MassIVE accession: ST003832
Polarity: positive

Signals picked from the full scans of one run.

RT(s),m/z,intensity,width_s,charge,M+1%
176,441.139,3.4e5,26,-,-
176,447.091,3.3e5,26,1,16
176,515.079,2.0e5,26,-,-
176,222.061,1.6e5,26,-,-
176,415.065,1.5e5,43,-,-
176,160.061,1.4e5,39,-,-
176,469.073,1.0e5,18,-,-
176,446.095,1.0e5,23,-,-
176,243.097,7.8e4,70,-,-
176,161.044,7.3e4,24,-,-
176,170.092,5.1e4,18,-,-
176,232.093,4.9e4,11,-,-
176,141.102,4.4e4,17,-,-
176,289.055,4.0e4,11,-,-
178,409.113,3.0e5,41,-,-
178,510.124,2.6e5,26,1,19
178,155.082,2.5e5,27,-,-
178,542.152,1.1e5,21,-,-
178,167.093,5.8e4,20,-,-
178,367.134,5.5e4,14,-,-
178,453.104,5.3e4,35,-,-
178,252.108,5.2e4,14,-,-
178,289.102,5.2e4,26,-,-
178,455.178,5.2e4,15,-,-
178,229.082,5.1e4,29,-,-
178,596.160,5.0e4,15,-,-
178,256.092,4.9e4,12,-,-
178,368.058,4.9e4,9,-,-
178,99.055,4.4e4,40,-,-
178,213.123,4.3e4,35,-,-
178,463.065,4.0e4,8,-,-
179,537.185,2.4e5,14,1,20
179,170.118,2.2e5,24,-,-
179,246.097,1.7e5,44,-,-
179,454.099,1.5e5,41,-,-
179,479.131,9.8e4,23,-,-
179,369.102,9.4e4,27,-,-
179,244.043,8.8e4,21,-,-
179,188.128,8.6e4,32,-,-
179,541.217,8.4e4,41,-,-
179,328.050,8.3e4,32,-,-
179,536.188,6.2e4,12,-,-
179,509.128,6.1e4,17,-,-
179,368.118,5.7e4,17,-,-
179,514.082,5.4e4,14,-,-
179,250.093,4.3e4,9,-,-
179,189.039,4.1e4,38,-,-
179,143.082,4.0e4,8,-,-
179,302.243,3.7e4,9,-,-
181,235.913,3.8e5,14,-,-
181,233.915,3.8e5,15,-,-
181,218.066,1.7e5,27,-,-
181,216.050,9.4e4,32,-,-
181,162.009,9.2e4,27,-,-
181,261.060,5.5e4,14,-,-
181,156.029,5.2e4,17,-,-
181,84.044,3.8e4,11,-,-
182,198.076,3.5e5,23,-,-
182,157.170,2.6e5,61,-,-
182,246.170,1.3e5,27,-,-
182,248.113,9.8e4,47,-,-
182,184.108,9.0e4,21,-,-
182,142.123,6.0e4,30,-,-
182,189.087,5.7e4,9,-,-
182,236.113,5.6e4,24,-,-
182,164.067,5.5e4,52,-,-
184,234.097,4.1e5,38,1,13
184,200.056,5.3e4,11,-,-
184,128.071,4.6e4,43,-,-
184,355.063,4.3e4,11,-,-
184,142.086,4.1e4,44,-,-
185,103.955,1.3e5,23,-,-
185,859.602,3.9e4,18,-,-
187,491.061,1.1e5,121,-,-
187,350.037,9.3e4,39,-,-
187,237.911,7.4e4,11,-,-
187,371.315,4.9e4,54,-,-
188,423.141,3.3e5,20,-,-
188,346.093,3.0e5,14,-,-
188,294.099,2.6e5,18,-,-
188,422.157,1.9e5,12,-,-
188,350.125,1.9e5,11,1,32
188,364.104,1.8e5,14,-,-
188,412.125,1.6e5,21,-,-
188,240.086,1.2e5,20,-,-
188,398.146,1.1e5,12,-,-
188,87.399,1.0e5,38,-,-
188,396.130,9.8e4,17,-,-
188,239.175,8.9e4,41,-,-
188,562.427,8.7e4,18,-,-
188,216.087,8.2e4,39,-,-
188,627.172,7.4e4,11,-,-
188,345.097,7.3e4,8,-,-
188,412.161,7.2e4,21,-,-
188,799.637,7.0e4,15,-,-
188,241.154,7.0e4,75,-,-
188,791.623,6.9e4,9,-,-
188,477.091,5.4e4,41,-,-
188,860.613,5.4e4,21,-,-
188,760.609,4.5e4,14,-,-
190,483.167,3.8e5,12,-,-
190,271.064,3.7e5,26,-,-
190,435.054,3.6e5,23,-,-
190,255.034,3.0e5,24,-,-
190,330.084,2.6e5,18,-,-
190,290.092,2.6e5,15,-,-
190,588.138,1.9e5,9,-,-
190,326.105,1.6e5,17,-,-
190,326.109,1.5e5,15,-,-
190,587.141,1.4e5,9,-,-
190,326.144,1.3e5,6,-,-
190,380.134,1.2e5,14,-,-
190,428.106,1.1e5,11,-,-
190,232.081,1.0e5,32,-,-
190,137.071,8.7e4,29,-,-
190,593.093,8.7e4,8,-,-
190,254.037,7.7e4,35,-,-
190,428.084,7.5e4,47,-,-
190,386.086,7.4e4,8,-,-
190,273.060,7.0e4,8,-,-
190,230.102,6.2e4,44,-,-
190,292.989,6.1e4,21,-,-
190,188.018,5.8e4,6,-,-
190,172.060,5.2e4,20,-,-
191,133.049,2.8e5,20,-,-
191,366.155,2.2e5,14,-,-
191,249.077,1.6e5,15,-,-
191,347.054,1.5e5,17,-,-
191,276.076,1.2e5,15,-,-
191,342.134,1.2e5,18,-,-
191,231.067,1.2e5,12,-,-
191,219.067,9.3e4,20,-,-
191,422.145,8.9e4,20,-,-
191,353.062,8.1e4,11,-,-
191,141.035,7.7e4,15,-,-
191,451.028,7.2e4,18,-,-
191,131.051,6.4e4,9,-,-
193,277.015,3.2e5,32,-,-
193,434.057,1.9e5,23,-,-
193,246.061,1.6e5,23,-,-
193,567.135,1.4e5,26,-,-
193,129.035,1.3e5,15,-,-
193,628.169,1.3e5,15,-,-
193,159.046,8.3e4,15,-,-
193,404.101,8.1e4,20,-,-
193,237.023,8.1e4,26,-,-
193,164.092,6.6e4,27,-,-
193,293.102,4.9e4,6,-,-
194,207.074,1.1e5,20,-,-
194,177.056,8.0e4,26,-,-
194,151.060,7.3e4,15,-,-
194,409.126,6.7e4,32,-,-
196,167.082,4.0e5,26,-,-
196,512.159,2.6e5,18,-,-
196,511.160,2.0e5,17,-,-
196,481.194,2.0e5,20,-,-
196,394.150,1.8e5,14,-,-
196,318.087,1.7e5,15,-,-
196,523.205,1.7e5,45,-,-
196,275.087,1.4e5,26,-,-
196,509.190,1.2e5,12,-,-
196,397.113,1.2e5,30,-,-
196,205.082,1.1e5,39,-,-
196,451.137,1.1e5,8,-,-
196,300.055,1.1e5,17,-,-
196,540.154,9.8e4,18,-,-
196,259.062,9.3e4,20,-,-
196,284.294,8.3e4,153,-,-
196,497.190,7.8e4,24,-,-
196,287.056,7.4e4,14,-,-
196,384.119,6.6e4,12,-,-
196,226.092,5.6e4,18,-,-
196,484.146,5.0e4,14,-,-
198,311.073,4.2e5,26,1,16
198,458.093,3.5e5,26,1,21
198,358.079,2.2e5,18,-,-
198,457.097,1.8e5,23,-,-
198,146.118,1.4e5,27,-,-
198,178.071,1.2e5,52,-,-
198,201.056,1.2e5,20,-,-
198,486.089,1.1e5,24,-,-
198,372.130,1.0e5,17,-,-
198,368.099,8.8e4,24,-,-
198,347.144,8.7e4,15,-,-
198,276.019,8.4e4,27,-,-
198,440.156,7.8e4,18,-,-
198,432.096,7.2e4,24,-,-
198,453.199,7.0e4,9,-,-
198,196.126,5.4e4,42,-,-
199,222.097,2.5e5,23,-,-
199,463.049,1.4e5,23,-,-
199,271.045,1.2e5,24,-,-
199,462.053,8.7e4,27,-,-
199,371.124,6.8e4,14,-,-
199,380.099,6.1e4,17,-,-
201,169.061,3.8e5,30,-,-
201,214.071,2.8e5,35,-,-
201,245.077,1.4e5,23,-,-
201,375.049,1.1e5,17,-,-
201,219.098,9.5e4,27,-,-
201,149.071,9.1e4,27,-,-
201,121.040,7.9e4,23,-,-
201,360.109,6.5e4,18,-,-
201,181.026,5.9e4,17,-,-
201,621.087,5.6e4,14,-,-
201,185.101,5.4e4,11,-,-
201,134.060,5.3e4,18,-,-
202,152.071,2.6e5,21,-,-
202,95.060,2.2e5,21,-,-
202,139.050,1.4e5,27,-,-
202,142.050,8.3e4,32,-,-
202,86.060,6.5e4,38,-,-
202,262.092,6.4e4,38,-,-
202,381.057,5.7e4,18,-,-
204,168.123,8.4e4,47,-,-
204,163.133,5.4e4,38,-,-
205,399.113,7.0e4,18,-,-
205,229.154,6.4e4,32,-,-
207,168.066,2.1e5,24,-,-
207,340.104,1.8e5,30,-,-
207,218.102,7.6e4,44,-,-
207,231.124,5.7e4,12,-,-
207,344.227,5.5e4,21,-,-
207,130.060,5.0e4,23,-,-
208,289.072,4.2e5,17,-,-
208,271.074,2.4e5,30,1,23
208,288.076,1.2e5,15,-,-
208,132.066,1.1e5,149,-,-
208,176.092,7.0e4,21,-,-
208,171.048,6.7e4,42,-,-
208,150.055,5.8e4,20,-,-
208,343.295,5.2e4,17,-,-
210,116.071,6.2e4,21,-,-
210,111.055,6.0e4,27,-,-
210,280.102,5.5e4,42,-,-
210,125.090,4.8e4,32,-,-
210,228.232,4.2e4,17,-,-
211,186.076,1.7e5,48,-,-
213,150.076,1.8e5,33,-,-
213,174.076,1.6e5,39,-,-
213,101.071,7.9e4,83,-,-
213,131.034,6.1e4,14,-,-
213,251.175,5.7e4,26,-,-
213,215.066,4.9e4,17,-,-
214,231.097,1.2e5,29,-,-
214,271.092,9.7e4,114,-,-
214,156.066,6.0e4,29,-,-
214,234.133,4.5e4,17,-,-
216,343.063,1.4e5,30,-,-
217,132.102,1.2e5,21,-,-
217,169.097,5.3e4,38,-,-
217,213.123,4.8e4,38,-,-
219,207.124,8.2e4,42,-,-
219,442.098,7.7e4,21,-,-
219,218.085,7.6e4,17,-,-
219,289.102,7.3e4,42,-,-
219,207.017,6.5e4,45,-,-
219,250.092,5.3e4,32,-,-
219,123.092,5.0e4,6,-,-
219,193.002,4.6e4,17,-,-
219,298.096,4.5e4,23,-,-
220,343.113,2.2e5,47,-,-
220,337.128,1.5e5,20,-,-
220,539.201,1.0e5,48,-,-
220,457.146,9.5e4,24,-,-
220,686.191,8.4e4,24,-,-
220,488.178,7.9e4,18,-,-
220,270.315,7.4e4,53,-,-
220,230.066,6.4e4,33,-,-
220,664.210,6.1e4,30,-,-
220,183.076,4.9e4,8,-,-
220,198.149,4.7e4,14,-,-
222,84.508,8.7e4,12,-,-
222,213.087,7.5e4,35,-,-
222,531.053,6.5e4,24,-,-
222,586.178,6.4e4,18,-,-
222,123.100,6.0e4,42,-,-
222,212.149,5.5e4,21,-,-
222,432.237,5.0e4,23,-,-
223,180.075,1.6e5,11,-,-
223,543.184,5.9e4,17,-,-
223,224.128,5.7e4,44,-,-
223,231.124,4.7e4,12,-,-
225,180.095,4.0e5,42,-,-
225,180.078,3.6e5,18,-,-
225,366.119,2.4e5,42,-,-
225,249.071,1.1e5,24,-,-
225,180.072,7.8e4,29,-,-
225,283.063,7.0e4,26,-,-
225,394.114,6.9e4,32,-,-
225,544.168,6.7e4,23,-,-
225,377.262,6.0e4,15,-,-
225,205.086,5.7e4,33,-,-
225,189.059,5.5e4,32,-,-
225,255.061,5.4e4,14,-,-
225,99.055,5.0e4,21,-,-
225,496.146,4.6e4,17,-,-
225,302.098,4.3e4,9,-,-
226,180.093,3.0e5,39,-,-
226,284.060,2.0e5,39,-,-
226,215.102,1.4e5,43,-,-
226,244.081,5.9e4,26,-,-
226,181.026,5.8e4,20,-,-
226,365.123,4.9e4,30,-,-
226,175.090,4.3e4,12,-,-
228,126.055,8.2e4,51,-,-
228,767.539,4.4e4,12,-,-
229,180.152,1.7e5,18,-,-
229,180.100,1.0e5,34,-,-
229,477.044,8.8e4,48,-,-
229,200.092,8.6e4,20,-,-
229,74.060,8.5e4,35,-,-
229,409.052,6.4e4,33,-,-
231,252.107,3.7e5,23,-,-
231,632.183,1.4e5,36,-,-
231,88.039,8.6e4,39,-,-
231,110.024,4.7e4,15,-,-
231,180.343,4.5e4,9,-,-
232,72.044,2.5e5,37,-,-
232,220.081,2.0e5,36,-,-
232,180.022,1.9e5,38,-,-
232,180.149,1.7e5,34,-,-
232,180.097,1.6e5,40,-,-
232,650.194,1.1e5,30,-,-
232,84.508,9.5e4,9,-,-
232,302.070,5.9e4,10,-,-
232,163.079,5.7e4,29,-,-
232,184.108,5.3e4,8,-,-
232,367.093,5.2e4,20,-,-
232,556.168,4.9e4,18,-,-
232,467.119,4.8e4,12,-,-
232,230.248,4.5e4,11,-,-
234,181.084,2.3e5,39,-,-
234,481.194,2.1e5,30,-,-
234,458.119,1.6e5,48,-,-
234,672.176,9.6e4,11,-,-
234,180.066,8.1e4,21,-,-
234,87.399,6.8e4,9,-,-
234,176.055,5.6e4,20,-,-
234,129.102,5.6e4,62,-,-
234,393.130,5.1e4,18,-,-
234,169.134,4.2e4,12,-,-
235,180.080,4.2e5,33,-,-
235,368.135,9.5e4,16,-,-
235,287.087,8.5e4,30,-,-
235,172.061,5.6e4,27,-,-
235,482.405,4.1e4,10,-,-
237,386.073,2.1e5,46,-,-
237,574.178,6.3e4,28,-,-
237,748.577,4.2e4,12,-,-
238,586.225,8.4e4,28,-,-
240,494.100,2.1e5,42,-,-
240,356.135,1.5e5,27,-,-
240,420.094,1.2e5,63,-,-
240,228.086,6.1e4,15,-,-
240,84.620,5.9e4,6,-,-
240,572.162,5.4e4,18,-,-
240,229.051,4.7e4,12,-,-
240,514.138,4.7e4,25,-,-
240,355.139,4.1e4,6,-,-
241,461.070,4.2e5,55,1,19
241,587.221,3.6e5,34,1,25
241,206.083,1.4e5,32,-,-
241,590.173,8.1e4,21,-,-
241,496.127,7.6e4,39,-,-
241,266.086,7.1e4,13,-,-
241,674.174,6.3e4,19,-,-
241,144.079,6.0e4,13,-,-
241,480.198,5.6e4,18,-,-
241,381.129,5.3e4,10,-,-
241,183.094,5.0e4,26,-,-
243,203.054,2.3e5,60,-,-
243,112.039,9.4e4,24,-,-
243,227.102,8.4e4,46,-,-
243,422.145,6.0e4,15,-,-
243,375.072,5.7e4,19,-,-
243,679.129,5.6e4,13,-,-
243,780.588,4.8e4,15,-,-
243,409.126,4.1e4,12,-,-
244,509.071,1.6e5,43,-,-
244,451.123,7.0e4,52,-,-
244,840.641,4.1e4,12,-,-
246,492.100,3.1e5,42,-,-
246,490.146,2.8e5,43,-,-
246,472.135,2.3e5,60,-,-
246,257.076,2.2e5,46,-,-
246,180.024,1.1e5,15,-,-
246,504.173,1.0e5,30,-,-
246,203.103,5.3e4,24,-,-
246,656.165,5.3e4,18,-,-
247,505.168,4.0e5,55,-,-
247,530.079,1.5e5,25,-,-
247,403.044,1.1e5,37,-,-
247,502.084,9.9e4,43,-,-
247,421.077,8.4e4,36,-,-
247,191.066,7.3e4,30,-,-
247,111.055,6.4e4,12,-,-
247,137.059,6.1e4,16,-,-
247,612.137,6.0e4,12,-,-
249,384.119,1.9e5,36,-,-
